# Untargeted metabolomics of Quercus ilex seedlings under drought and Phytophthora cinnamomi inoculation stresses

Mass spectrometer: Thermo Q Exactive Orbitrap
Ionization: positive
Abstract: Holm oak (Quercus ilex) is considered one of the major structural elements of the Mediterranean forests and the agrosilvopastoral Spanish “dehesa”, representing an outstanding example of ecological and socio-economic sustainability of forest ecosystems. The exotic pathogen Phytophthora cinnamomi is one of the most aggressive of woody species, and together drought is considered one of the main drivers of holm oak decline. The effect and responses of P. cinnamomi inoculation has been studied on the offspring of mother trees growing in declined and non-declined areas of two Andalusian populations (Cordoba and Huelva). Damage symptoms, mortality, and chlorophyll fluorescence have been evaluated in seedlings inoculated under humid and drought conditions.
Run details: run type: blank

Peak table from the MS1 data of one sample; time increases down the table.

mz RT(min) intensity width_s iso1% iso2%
141.0022 2.00 2.7e5 1 - -
163.9873 2.04 3.1e5 16 - -
141.0024 2.04 2.9e5 6 - -
141.0022 2.12 2.7e5 2 - -
163.9872 2.13 2.8e5 6 - -
150.9638 2.14 2.9e5 128 - -
141.0022 2.17 2.7e5 3 - -
139.9764 2.17 3.4e5 117 - -
149.0230 2.20 9.8e5 244 - -
163.9872 2.20 3.2e5 4 - -
98.9870 2.20 2.2e5 32 - -
141.0023 2.23 3.0e5 8 - -
153.0544 2.30 9.0e5 192 - -
154.9414 2.30 2.7e5 119 - -
141.0023 2.36 2.6e5 3 - -
163.9835 2.38 3.3e5 80 - -
98.9873 2.38 2.3e5 23 - -
141.0023 2.38 3.0e5 2 - -
141.0024 2.43 3.1e5 7 - -
141.0023 2.56 2.9e5 3 - -
137.0292 2.58 2.2e5 241 - -
141.0023 2.59 3.2e5 3 - -
194.1173 2.62 1.3e6 250 - -
141.0024 2.62 3.3e5 6 - -
143.9966 2.65 4.2e5 75 - -
182.9907 2.69 2.4e5 168 - -
143.9965 2.71 3.7e5 3 - -
163.9833 2.78 3.0e5 11 - -
159.0649 2.82 2.4e5 10 - -
178.1223 2.84 3.0e5 98 - -
143.9966 2.84 3.8e5 8 - -
141.0024 2.88 3.8e5 11 - -
111.0230 2.89 1.7e6 4 - -
143.9965 2.89 4.0e5 2 - -
427.4322 2.89 3.0e5 323 - -
163.9833 2.89 3.1e5 7 - -
192.1379 2.91 3.5e5 49 - -
111.0230 2.93 1.6e6 2 - -
143.9965 2.93 3.8e5 4 - -
163.9706 2.96 3.9e5 54 - -
141.0024 2.96 3.8e5 9 - -
111.0230 2.97 1.6e6 3 - -
158.9634 2.97 2.9e5 21 - -
143.9965 2.98 3.7e5 3 - -
165.9805 3.00 4.6e5 374 - -
111.0230 3.00 1.6e6 3 - -
163.9691 3.00 3.8e5 234 - -
143.9965 3.02 4.2e5 3 - -
111.0230 3.08 1.5e6 6 - -
141.0023 3.08 3.7e5 6 - -
143.9964 3.09 3.8e5 2 - -
240.1801 3.10 2.9e5 38 - -
143.9965 3.10 4.2e5 4 - -
188.0000 3.13 2.2e5 188 - -
117.9709 3.13 4.0e5 331 - -
164.9768 3.16 1.1e6 412 - -
111.0230 3.17 1.4e6 35 - -
127.0751 3.20 4.3e5 19 - -
267.1698 3.20 3.5e5 18 - -
143.9964 3.20 3.6e5 3 - -
141.0023 3.21 3.4e5 6 - -
143.9965 3.23 3.8e5 4 - -
217.1040 3.27 6.5e5 40 - -
163.9834 3.27 3.3e5 4 - -
141.0023 3.28 3.6e5 4 - -
143.9965 3.32 4.0e5 6 - -
127.0750 3.33 4.2e5 4 - -
141.0023 3.33 3.2e5 4 - -
163.9835 3.35 3.3e5 5 - -
127.0751 3.38 4.2e5 9 - -
143.9963 3.38 4.0e5 1 - -
163.9826 3.39 2.9e5 7 - -
114.0912 3.43 2.1e6 5 - -
141.0023 3.43 3.6e5 9 - -
143.9965 3.43 3.9e5 6 - -
163.9834 3.43 3.1e5 9 - -
284.2064 3.46 3.2e5 14 - -
311.0522 3.50 4.5e5 4 - -
289.0702 3.50 3.2e5 4 - -
139.0387 3.50 3.8e5 5 - -
143.9964 3.52 4.3e5 4 - -
163.9835 3.53 3.3e5 5 - -
127.0751 3.53 3.8e5 4 - -
153.0068 3.59 2.2e5 7 - -
143.9965 3.59 3.6e5 4 - -
163.9832 3.60 3.0e5 5 - -
180.0863 3.61 2.1e5 105 - -
141.0023 3.62 3.6e5 7 - -
256.1750 3.63 4.3e5 11 - -
143.9964 3.63 3.8e5 2 - -
153.0544 3.65 7.1e5 19 - -
239.1484 3.66 9.0e5 11 - -
165.0754 3.66 3.0e5 10 - -
143.9964 3.67 3.6e5 4 - -
163.9834 3.67 3.0e5 5 - -
261.1304 3.67 8.4e5 10 - -
284.2064 3.67 3.8e5 10 - -
141.0023 3.72 3.9e5 5 - -
163.9834 3.72 3.0e5 4 - -
143.9964 3.74 3.7e5 5 - -
175.9882 3.74 3.5e5 234 - -
163.9834 3.76 2.9e5 2 - -
154.9553 3.77 4.3e5 183 - -
175.0253 3.78 8.0e5 240 - -
172.0323 3.82 1.1e6 238 - -
163.9835 3.82 3.0e5 5 - -
210.0969 3.83 3.5e5 65 - -
153.0071 3.84 2.5e5 49 - -
131.1622 3.86 3.5e5 89 - -
143.9964 3.87 3.8e5 5 - -
143.9964 3.89 3.9e5 2 - -
163.9835 3.89 3.0e5 5 - -
143.9964 3.94 4.3e5 3 - -
141.0024 3.96 3.5e5 17 - -
143.9965 3.98 4.2e5 6 - -
163.9835 3.98 3.0e5 6 - -
153.0544 3.99 6.5e5 40 - -
305.1567 4.04 8.3e5 4 - -
283.1747 4.04 6.6e5 5 - -
328.2325 4.04 2.7e5 13 - -
300.2013 4.05 1.2e6 5 15 -
173.9810 4.06 2.6e5 13 - -
127.0751 4.06 4.5e5 29 - -
116.1068 4.06 2.5e5 150 - -
141.0023 4.07 3.5e5 3 - -
163.9835 4.08 3.3e5 6 - -
127.0751 4.09 4.8e5 4 - -
143.9964 4.10 3.6e5 3 - -
155.0701 4.10 3.0e5 6 - -
209.0779 4.10 2.4e5 3 - -
141.0023 4.11 3.4e5 6 - -
195.0652 4.12 3.1e5 27 - -
163.9834 4.13 3.0e5 8 - -
127.0750 4.18 4.0e5 3 - -
143.9964 4.23 3.9e5 7 - -
141.0023 4.23 3.2e5 6 - -
174.0284 4.24 8.4e5 273 - -
163.9833 4.25 3.6e5 5 - -
127.0751 4.31 4.9e5 7 - -
171.0331 4.33 1.2e6 258 - -
327.2008 4.34 6.0e5 6 - -
344.2274 4.34 1.9e6 6 16 -
372.2586 4.36 2.5e5 5 - -
165.0754 4.37 2.6e5 11 - -
157.9776 4.37 2.3e5 277 - -
173.9811 4.37 2.3e5 7 - -
134.9941 4.38 5.1e5 228 - -
127.0751 4.38 4.0e5 3 - -
349.1828 4.38 9.8e5 6 - -
127.0750 4.40 4.1e5 2 - -
141.0024 4.41 3.1e5 8 - -
136.0755 4.41 2.2e5 87 - -
162.9887 4.43 1.0e6 183 - -
141.0024 4.43 3.2e5 11 - -
127.0750 4.44 4.0e5 2 - -
174.0319 4.44 5.2e5 188 - -
163.9834 4.46 3.3e5 16 - -
88.9681 4.49 5.7e5 271 - -
137.9927 4.50 2.8e5 202 - -
216.9556 4.51 6.8e5 217 - -
127.0751 4.51 4.4e5 4 - -
223.9974 4.51 3.2e5 266 - -
137.9898 4.51 2.5e5 191 - -
163.9706 4.51 3.1e5 12 - -
149.0230 4.52 7.5e5 2 - -
245.0628 4.53 4.0e5 40 - -
199.1260 4.54 2.3e5 51 - -
268.1387 4.56 2.2e5 47 - -
163.9836 4.57 3.0e5 28 - -
127.0751 4.57 4.2e5 6 - -
149.0231 4.58 7.8e5 12 - -
225.0729 4.59 5.6e5 3 - -
171.0652 4.60 4.1e5 2 - -
248.1489 4.60 2.9e5 2 - -
313.9244 4.61 2.5e5 197 - -
128.1068 4.62 3.6e5 54 - -
245.9849 4.63 4.6e5 204 - -
105.0728 4.64 2.1e5 74 - -
240.1073 4.66 2.8e5 42 - -
371.2270 4.66 5.5e5 4 - -
393.2088 4.67 9.8e5 3 21 -
402.2327 4.67 4.1e5 3 - -
141.0024 4.67 3.1e5 6 - -
88.0836 4.71 3.7e5 195 - -
153.0544 4.71 5.8e5 13 - -
127.0750 4.71 3.7e5 3 - -
163.9706 4.71 3.3e5 14 - -
210.0182 4.74 1.3e6 254 - -
149.0230 4.74 7.4e5 19 - -
127.0751 4.77 4.1e5 4 - -
169.0858 4.79 5.3e5 6 - -
334.2219 4.83 2.6e5 5 - -
153.0544 4.85 5.0e5 2 - -
153.0907 4.85 4.0e5 446 - -
227.9743 4.87 2.2e5 257 - -
127.0751 4.87 4.0e5 6 - -
239.0885 4.90 4.2e5 5 - -
127.0750 4.90 3.8e5 3 - -
163.9706 4.91 3.3e5 17 - -
432.2796 4.93 2.0e6 2 19 -
